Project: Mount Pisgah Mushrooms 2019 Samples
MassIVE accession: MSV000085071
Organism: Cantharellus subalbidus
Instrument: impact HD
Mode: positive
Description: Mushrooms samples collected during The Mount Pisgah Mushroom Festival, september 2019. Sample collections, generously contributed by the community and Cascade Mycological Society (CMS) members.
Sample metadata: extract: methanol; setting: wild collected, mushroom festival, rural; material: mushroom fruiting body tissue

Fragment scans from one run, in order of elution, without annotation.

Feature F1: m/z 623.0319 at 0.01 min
289.9316 5
331.9424 6
351.9516 7
353.9459 5
393.9629 13
413.9695 11
415.9655 8
455.9844 16
475.9898 12
477.9865 28
478.9846 4
540.0037 72
541.0076 9
558.0147 23
623.0320 100

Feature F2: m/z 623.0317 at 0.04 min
289.9305 5
331.9455 8
351.9518 5
393.9643 15
413.9697 9
415.9661 9
455.9823 14
457.9781 4
475.9892 17
477.9850 30
540.0042 78
541.0072 9
558.0165 23
623.0325 100

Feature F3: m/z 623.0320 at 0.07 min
289.9310 6
331.9441 6
351.9526 6
393.9639 15
413.9707 10
415.9658 7
455.9846 13
475.9892 16
477.9852 27
478.9862 4
540.0037 70
541.0059 10
558.0168 21
623.0322 100

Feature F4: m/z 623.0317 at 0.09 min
287.9373 4
289.9329 6
331.9468 8
351.9519 6
353.9460 5
373.9540 4
393.9648 17
413.9706 10
415.9662 10
455.9834 13
457.9782 5
475.9906 14
477.9852 30
540.0042 78
541.0070 10
558.0164 25
623.0319 100

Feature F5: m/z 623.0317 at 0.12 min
269.9236 3
289.9331 6
291.9273 4
329.9495 4
331.9442 11
351.9539 7
353.9480 4
393.9645 16
413.9722 11
415.9669 12
455.9837 13
457.9787 5
475.9900 16
477.9846 33
478.9797 5
540.0036 81
541.0046 13
558.0144 27
623.0320 100

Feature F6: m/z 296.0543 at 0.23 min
71.0426 1
86.0695 25
104.0820 100
105.0844 4
117.9822 2
161.9758 6
162.9771 1
163.9749 1
236.9781 20
238.9819 1
296.0538 7

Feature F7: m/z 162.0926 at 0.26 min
58.0356 1
60.0518 3
70.0312 1
84.0174 1
85.0013 48
86.0063 1
98.0338 1
101.0350 1
102.0658 82
103.0138 66
103.0675 2
104.0158 2
144.0824 1
162.0924 100

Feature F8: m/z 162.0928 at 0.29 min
58.0370 1
60.0516 2
70.0354 1
85.0013 39
86.0064 2
98.0368 1
102.0662 67
103.0141 62
103.0702 5
104.0180 1
162.0930 100

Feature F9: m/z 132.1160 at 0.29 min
59.0422 7
60.0516 17
69.0258 6
70.0406 5
73.0370 9
84.0544 13
86.0716 7
102.0667 10
132.1163 100

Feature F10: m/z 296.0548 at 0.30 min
71.0451 2
86.0698 27
87.0731 3
104.0820 83
105.0857 2
116.0469 3
117.9816 23
119.9795 3
148.0581 2
161.0492 2
161.9750 100
162.9790 11
163.9734 7
168.0563 2
212.1154 3
230.1229 3
236.9784 29
238.9816 2
258.1226 4
259.1158 3
294.1803 9
296.0551 10

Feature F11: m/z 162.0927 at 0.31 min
60.0515 2
70.0379 1
84.0176 3
85.0014 53
86.0056 3
95.0230 3
102.0663 79
103.0139 65
103.0691 4
104.0164 4
114.0651 1
162.0927 100

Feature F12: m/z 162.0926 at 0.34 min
60.0512 4
70.0372 4
77.0093 3
83.0220 2
84.0174 8
85.0015 46
86.0052 3
95.0243 5
98.0343 3
101.0319 2
102.0663 63
103.0138 68
104.0176 4
105.0198 3
106.0402 1
110.0459 2
117.0367 1
119.0266 3
144.0432 2
146.0509 3
160.1128 3
162.0924 100

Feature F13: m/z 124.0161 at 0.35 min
78.0059 60
78.0468 2
79.0102 8
80.0220 87
81.0255 6
96.0182 24
97.0209 4
105.0193 2
106.0051 7
109.0154 2
121.9982 3
124.0158 100

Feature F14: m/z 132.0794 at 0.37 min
69.0386 3
70.0371 4
73.0355 4
84.0160 8
84.0538 16
86.0694 100
87.0716 6
94.0149 7
118.0419 5
119.0113 23

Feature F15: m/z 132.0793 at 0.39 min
69.0419 12
70.0363 8
84.0566 7
86.0692 100
87.0731 6
91.9971 13
113.0079 4
115.0169 4
119.0107 26

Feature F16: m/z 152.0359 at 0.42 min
79.9939 2
82.9959 1
92.9836 2
95.0248 1
105.0198 1
107.0099 4
109.0270 3
110.0105 34
111.0129 2
128.0234 4
134.0241 5
135.0080 100
136.0092 6
152.0359 24

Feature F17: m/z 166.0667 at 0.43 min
77.0104 7
79.0265 5
91.0276 9
93.0438 7
94.0462 1
95.0231 4
103.0289 77
104.0326 7
105.0200 5
107.0245 2
118.0410 2
119.0491 2
120.0572 100
121.0605 11

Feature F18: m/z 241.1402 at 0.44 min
70.0354 1
84.0537 6
98.0711 2
114.0304 1
126.0678 1
127.0270 1
128.0846 5
144.0798 2
158.0602 1
168.0832 2
175.9984 1
196.0794 10
197.0826 1
213.1436 1
241.1403 100

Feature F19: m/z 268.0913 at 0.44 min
119.0117 3
120.0582 4
135.0071 2
136.0397 100
137.0235 29
138.0265 1
150.0347 3
152.0359 17
153.0192 1
153.0382 1

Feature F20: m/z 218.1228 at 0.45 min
70.0007 2
72.0525 3
79.0256 3
81.0446 2
84.0544 3
85.0011 100
86.0045 5
90.0276 5
93.0431 2
95.0230 5
96.0566 3
97.9973 9
99.0189 6
107.0608 3
124.0520 15
142.0640 4
144.0795 10
159.0451 5
172.0433 2
184.0798 3
202.0909 2
218.1226 5

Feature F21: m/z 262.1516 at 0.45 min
83.0223 2
84.0179 3
84.0543 4
85.0011 100
86.0043 4
86.0691 3
99.0189 2
101.0359 3
103.0139 9
129.0542 3
131.0351 3
144.0805 23
145.0272 2
145.0843 2
159.0455 6
182.1010 3
185.0621 3
200.1118 8
203.0741 7
228.1074 1
243.0637 2
262.1514 23

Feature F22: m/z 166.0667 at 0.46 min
77.0106 7
79.0266 5
91.0278 8
93.0437 8
95.0233 3
102.0212 1
103.0290 74
104.0324 7
105.0197 6
107.0241 2
118.0424 2
119.0482 1
120.0572 100
121.0607 11

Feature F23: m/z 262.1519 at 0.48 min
84.0183 2
84.0530 6
85.0013 100
86.0046 5
86.0694 6
101.0338 3
103.0143 6
105.0423 2
120.0580 5
121.0413 2
132.0795 2
144.0807 24
145.0836 3
154.0657 2
159.0444 10
182.0993 3
185.0621 3
200.1101 6
203.0746 8
218.1181 2
243.0655 2
262.1508 26

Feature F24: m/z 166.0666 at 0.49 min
77.0106 7
79.0260 4
91.0278 8
93.0432 7
95.0230 3
102.0209 2
103.0290 83
104.0321 7
105.0197 6
107.0245 2
118.0410 2
119.0490 2
120.0571 100
121.0605 11

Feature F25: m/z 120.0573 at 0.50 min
77.0102 37
78.0145 7
80.0221 7
91.0276 60
92.0303 6
93.0412 5
95.0234 15
102.0211 16
103.0289 100
104.0323 13
105.0194 26
106.0231 5
118.0415 8
120.0569 16

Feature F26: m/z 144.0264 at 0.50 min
70.9656 2
80.0214 2
84.9836 1
85.9911 2
97.9803 2
98.9996 2
111.9972 29
113.0049 100
114.0088 7
115.0013 4
126.0141 26
127.0178 2
144.0264 30

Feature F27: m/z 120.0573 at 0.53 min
65.0099 5
77.0110 72
78.0166 5
91.0283 54
92.0306 9
93.0305 6
95.0228 30
102.0243 6
103.0288 100
104.0333 26
105.0201 49
118.0387 7
120.0560 23

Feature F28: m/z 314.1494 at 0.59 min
84.0532 2
85.0012 100
86.0049 5
93.0068 2
95.0229 20
107.0243 40
108.0294 5
109.0400 3
111.0196 11
112.0245 1
125.0367 35
126.0397 3
129.0548 3
135.0215 5
144.0805 26
145.0838 3
151.0180 3
153.0340 87
154.0369 7
237.0609 81
238.0642 10
314.1491 55

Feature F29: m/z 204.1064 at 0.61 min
69.0405 5
84.0531 5
85.0007 8
86.0688 16
88.0123 6
91.0275 9
93.0455 6
94.0476 5
98.0699 23
102.0286 13
105.0093 7
107.0617 6
114.0302 5
115.0318 5
116.0459 10
117.0465 6
129.0458 5
131.0628 5
142.0619 5
145.0447 5
158.0968 100
159.0989 7

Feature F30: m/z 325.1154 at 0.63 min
85.0013 18
99.0187 2
103.0290 2
120.0573 8
123.0341 2
127.0161 10
131.0290 2
132.0591 7
136.0490 3
139.0160 3
156.0593 3
161.0473 4
166.0648 2
178.0675 3
208.0804 4
223.0449 6
246.0969 4
264.1101 12
280.1539 3
292.1076 11
307.1005 3
325.1149 100

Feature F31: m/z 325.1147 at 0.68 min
85.0009 32
97.0017 6
109.0048 10
110.0473 5
115.0107 5
120.0578 8
124.9694 4
127.0161 21
132.0563 4
138.9865 4
139.0280 4
144.0557 4
144.0791 5
145.0254 8
148.0570 5
179.0498 4
202.0810 4
208.0801 8
223.0452 22
264.1066 5
280.1553 6
325.1151 100

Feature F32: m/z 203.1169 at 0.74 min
79.0268 6
86.0695 9
91.0276 18
93.0429 7
107.0265 5
107.0619 7
115.0290 17
117.0359 21
118.0419 100
119.0463 7
130.0417 16
131.0629 5
132.0580 39
142.0441 19
143.0518 43
144.0591 35
146.0391 100
147.0466 7
155.0404 7
159.0706 10
170.0415 15
188.0516 13

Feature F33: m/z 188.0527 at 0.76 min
79.0269 2
81.0413 1
91.0276 15
115.0301 32
116.0363 7
117.0350 14
118.0413 100
119.0442 8
127.0264 2
128.0266 2
140.0275 3
141.0371 1
142.0432 28
143.0511 64
144.0583 31
145.0613 2
146.0383 35
147.0420 4
155.0399 4
170.0399 10
171.0435 1
188.0531 2

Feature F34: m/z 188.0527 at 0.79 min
91.0279 18
92.0322 2
95.0224 1
115.0303 32
116.0352 7
117.0344 13
118.0412 100
119.0448 7
127.0318 2
128.0292 2
141.0352 1
142.0428 24
143.0512 69
144.0581 25
145.0434 1
145.0622 3
146.0386 32
147.0415 5
155.0401 6
170.0413 11
171.0481 1
188.0542 2

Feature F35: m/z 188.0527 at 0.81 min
90.0193 2
91.0278 17
92.0315 2
115.0302 34
116.0361 6
117.0343 15
118.0412 100
119.0443 8
127.0296 3
128.0271 2
140.0278 1
141.0358 2
142.0429 20
143.0512 69
144.0581 29
145.0616 3
146.0386 34
147.0421 3
155.0398 5
170.0411 12
171.0440 2
188.0513 2

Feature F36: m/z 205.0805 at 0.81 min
91.0277 9
115.0299 18
116.0336 3
117.0343 11
118.0412 100
119.0450 8
130.0424 15
131.0470 2
132.0578 28
133.0619 3
142.0435 21
143.0513 44
144.0588 40
145.0611 4
146.0386 98
147.0423 9
155.0409 4
159.0713 16
160.0565 3
170.0409 17
171.0440 2
188.0525 14

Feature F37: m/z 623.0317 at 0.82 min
331.9437 8
351.9509 5
373.9571 4
393.9633 15
413.9701 10
415.9670 8
455.9829 12
457.9807 5
475.9886 13
477.9845 27
540.0046 73
541.0060 9
558.0157 24
623.0306 100

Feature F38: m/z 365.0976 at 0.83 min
95.0339 5
130.0404 20
132.0594 9
144.0601 20
146.0381 48
147.0431 5
156.0600 13
159.0704 7
168.0597 15
170.0393 10
172.0444 4
183.0740 8
188.0532 100
189.0598 13
203.0349 19
205.0811 6
229.0829 25
230.0623 5
258.0990 10
281.1361 5
332.1035 12
365.0949 46

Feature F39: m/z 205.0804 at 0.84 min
91.0280 7
115.0302 19
116.0346 4
117.0343 13
118.0413 100
119.0447 7
130.0426 17
131.0471 3
132.0579 27
133.0617 3
142.0435 20
143.0512 42
144.0589 43
145.0620 3
146.0388 91
147.0419 8
155.0405 3
159.0717 13
160.0554 3
170.0409 19
171.0435 2
188.0523 14

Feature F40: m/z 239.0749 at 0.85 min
91.0281 3
103.0297 7
105.0447 25
106.0460 2
107.0246 5
115.0288 6
117.0330 11
118.0415 4
119.0492 11
120.0573 11
121.0594 2
130.0430 15
132.0581 100
133.0611 15
135.0584 7
148.0896 2
150.0704 2
166.0665 2
176.0878 5
178.0554 5
192.0842 29
193.0866 3

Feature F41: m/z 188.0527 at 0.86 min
89.0112 1
91.0278 19
92.0320 2
115.0302 40
116.0353 8
117.0350 16
118.0413 100
119.0440 11
138.0137 1
139.0235 9
140.0303 5
142.0437 22
143.0513 72
144.0578 30
145.0632 2
146.0385 31
147.0426 3
152.0319 3
155.0404 7
170.0419 17
171.0446 2
188.0531 2

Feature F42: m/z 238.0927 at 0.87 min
77.0093 1
91.0275 2
103.0286 5
105.0445 23
106.0480 1
107.0245 2
115.0300 4
117.0333 10
118.0397 1
119.0487 5
120.0561 7
130.0422 16
131.0468 3
132.0583 100
133.0613 7
135.0588 6
150.0700 2
178.0550 3
192.0844 38
193.0876 4

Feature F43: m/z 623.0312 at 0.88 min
289.9313 4
331.9465 5
351.9523 5
393.9644 9
413.9695 8
415.9669 6
455.9810 11
457.9756 5
475.9900 15
477.9845 26
478.9842 4
540.0040 69
541.0056 8
558.0127 21
623.0317 100

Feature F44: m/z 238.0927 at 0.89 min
79.0265 2
91.0282 3
103.0298 8
105.0450 29
106.0478 1
107.0242 1
115.0299 5
117.0335 12
118.0385 2
119.0490 8
120.0572 9
130.0429 16
131.0285 1
131.0462 2
132.0584 100
133.0609 8
135.0575 6
150.0709 1
166.0667 1
178.0542 2
192.0839 31
193.0860 4

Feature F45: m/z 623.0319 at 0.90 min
289.9330 5
331.9439 5
351.9494 4
393.9635 13
413.9709 6
415.9671 8
455.9837 13
457.9785 4
475.9901 13
477.9854 23
540.0034 63
541.0063 6
558.0153 20
623.0312 100

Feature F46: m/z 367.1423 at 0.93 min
95.0339 16
118.0419 9
120.0572 9
130.0430 19
132.0576 16
144.0595 36
146.0385 53
156.0596 25
168.0585 36
170.0414 9
178.0549 26
183.0748 15
188.0525 100
189.0566 20
203.0347 11
218.0471 13
229.0813 28
238.0782 15
258.0965 10
303.1236 10
332.1004 23
365.0968 36

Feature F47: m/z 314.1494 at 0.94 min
84.0534 2
85.0013 100
86.0050 5
91.0280 1
95.0230 7
107.0241 37
108.0294 4
109.0401 3
110.0456 1
111.0195 12
125.0365 33
126.0405 3
129.0556 3
135.0220 5
144.0805 26
145.0836 2
151.0178 2
153.0340 85
154.0372 6
237.0610 79
238.0643 10
314.1492 49

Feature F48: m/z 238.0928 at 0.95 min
79.0271 3
91.0279 3
103.0289 6
105.0447 23
106.0478 1
107.0239 2
115.0290 4
117.0335 12
119.0490 6
120.0565 9
130.0425 12
131.0280 2
131.0490 2
132.0580 100
133.0627 8
135.0577 6
150.0702 1
153.0320 1
178.0562 1
192.0838 29
193.0883 3

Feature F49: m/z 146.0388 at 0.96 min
65.0103 6
89.0144 6
90.0193 12
91.0277 100
92.0308 10
103.0298 10
107.0251 5
113.0039 14
115.0296 66
116.0341 21
117.0332 98
118.0404 86
119.0446 5
123.9898 5
126.0120 6
127.0294 9
128.0296 9
140.0267 5
142.0429 11
143.0526 39
144.0264 7
144.0584 57

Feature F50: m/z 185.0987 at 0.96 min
67.0252 1
79.0269 1
90.0199 2
91.0280 25
97.9426 1
103.0283 2
115.0303 41
116.0354 5
117.0335 13
117.0458 10
118.0414 100
127.0318 3
128.0254 2
132.0227 2
141.0355 1
142.0437 23
143.0514 78
144.0596 23
145.0432 2
146.0389 29
155.0407 8
170.0405 11

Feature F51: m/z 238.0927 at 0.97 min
79.0262 2
91.0281 2
103.0289 4
104.0342 1
105.0446 23
106.0482 4
107.0246 2
115.0304 5
117.0332 11
118.0369 2
119.0490 6
120.0571 9
130.0425 12
131.0269 1
131.0475 3
132.0582 100
133.0609 10
135.0585 5
150.0706 2
178.0537 2
192.0837 32
193.0860 2

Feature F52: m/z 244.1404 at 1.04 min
83.0222 7
84.0541 3
85.0015 100
86.0045 4
91.0275 2
95.0244 3
99.0179 8
101.0356 4
102.0293 6
111.0192 4
127.0207 4
129.0577 3
137.0061 3
137.0403 3
144.0606 3
144.0793 6
151.0262 8
152.0323 6
182.0456 20
185.0616 14
201.0286 4
228.0591 3

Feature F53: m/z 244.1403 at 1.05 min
83.0205 5
84.0549 4
85.0014 100
86.0044 7
91.0276 4
97.0365 4
99.0185 15
101.0336 5
115.0285 4
127.0144 3
144.0794 8
150.0713 3
151.0208 5
165.0433 3
166.0685 3
170.0462 3
182.0456 26
183.0471 3
185.0626 28
217.0211 3
228.0518 5
244.1389 4

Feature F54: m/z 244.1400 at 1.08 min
81.0072 2
81.0406 3
83.0221 16
84.0225 3
84.0559 2
85.0014 100
86.0051 2
93.0402 3
99.0184 5
101.0350 11
102.0303 3
127.0171 2
129.0522 3
144.0816 4
151.0262 4
163.0545 2
182.0462 16
182.9848 2
183.0530 2
185.0629 15
186.0675 2
228.0534 5

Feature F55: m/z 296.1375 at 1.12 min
84.0168 5
85.0014 43
86.0037 2
86.0680 3
103.0295 2
107.0242 18
110.0456 3
115.0302 2
120.0566 15
136.0399 100
137.0417 5
139.0576 2
144.0798 5
163.0640 2
164.0748 13
165.0800 2
166.0674 3
187.0742 2
235.0096 2
237.0661 2
253.0196 2
296.1359 14

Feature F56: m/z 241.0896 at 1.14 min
83.0223 13
85.0013 100
91.0262 2
93.0432 2
101.0346 7
117.0474 2
119.0639 2
121.0155 2
130.0458 3
137.0394 4
141.9946 3
144.0797 8
153.0756 2
185.0635 15
223.0784 2
239.0381 2

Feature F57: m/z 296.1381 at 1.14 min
81.0422 2
84.0180 3
85.0017 25
86.0072 2
86.0696 3
107.0241 13
111.0543 2
120.0578 22
132.0634 2
136.0401 100
137.0410 6
144.0810 6
164.0737 7
165.0319 2
166.0687 2
171.0138 2
185.0260 2
186.0763 2
191.0024 2
208.1219 2
237.0676 2
296.1365 9

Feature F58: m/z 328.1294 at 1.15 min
84.0542 2
85.0020 13
86.0701 2
95.0229 4
97.0014 5
109.0060 2
115.0151 2
121.0036 3
137.0385 2
139.0173 24
140.0229 3
144.0816 12
146.0370 2
171.0610 2
181.0320 2
194.1010 4
215.0435 2
217.1052 3
223.0441 100
224.0497 13
225.0509 3
328.1286 20

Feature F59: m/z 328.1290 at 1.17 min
85.0005 10
86.0043 2
86.0697 1
95.0220 1
97.0043 5
99.0174 2
103.0116 1
114.0402 1
116.0470 1
121.0048 2
132.0824 1
139.0176 14
144.0825 5
181.0297 1
223.0446 100
224.0477 16
269.0563 1
326.1642 2
328.1273 17

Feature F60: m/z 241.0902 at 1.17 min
83.0218 16
85.0013 100
91.0279 2
101.0338 12
110.9525 3
112.9679 3
117.0473 3
119.0628 3
129.0513 4
133.0434 3
144.0833 8
150.0631 3
163.0145 2
179.0494 3
185.0626 12

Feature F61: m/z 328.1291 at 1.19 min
85.0021 12
86.0034 2
86.0692 1
95.0229 3
97.0040 3
110.0458 2
121.0039 2
122.0108 1
123.0583 1
139.0173 20
144.0797 9
145.0826 1
153.0125 1
164.0562 2
167.0126 1
181.0310 1
206.0621 1
217.0979 1
223.0442 100
224.0466 8
225.0488 1
328.1288 18

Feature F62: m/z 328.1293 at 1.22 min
70.0373 2
85.0003 13
86.0702 3
95.0248 4
97.0032 5
98.0344 3
102.0292 4
113.9756 2
116.0449 2
121.0051 5
129.0793 2
130.0641 2
139.0177 23
144.0815 6
147.0266 2
175.0984 2
194.0186 2
194.0993 3
209.0400 2
223.0446 100
224.0481 13
328.1295 18

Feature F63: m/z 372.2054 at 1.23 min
86.0713 6
110.0467 100
111.0497 9
123.0568 5
156.0561 40
197.0627 12
199.1611 6
231.1341 16
239.0823 6
249.1447 82
250.1468 14
276.1595 13
294.1686 41
298.1751 11
322.1688 7
324.1843 13
326.2001 16
327.1813 6
340.1755 46
341.1748 6
370.1863 8
372.2028 83
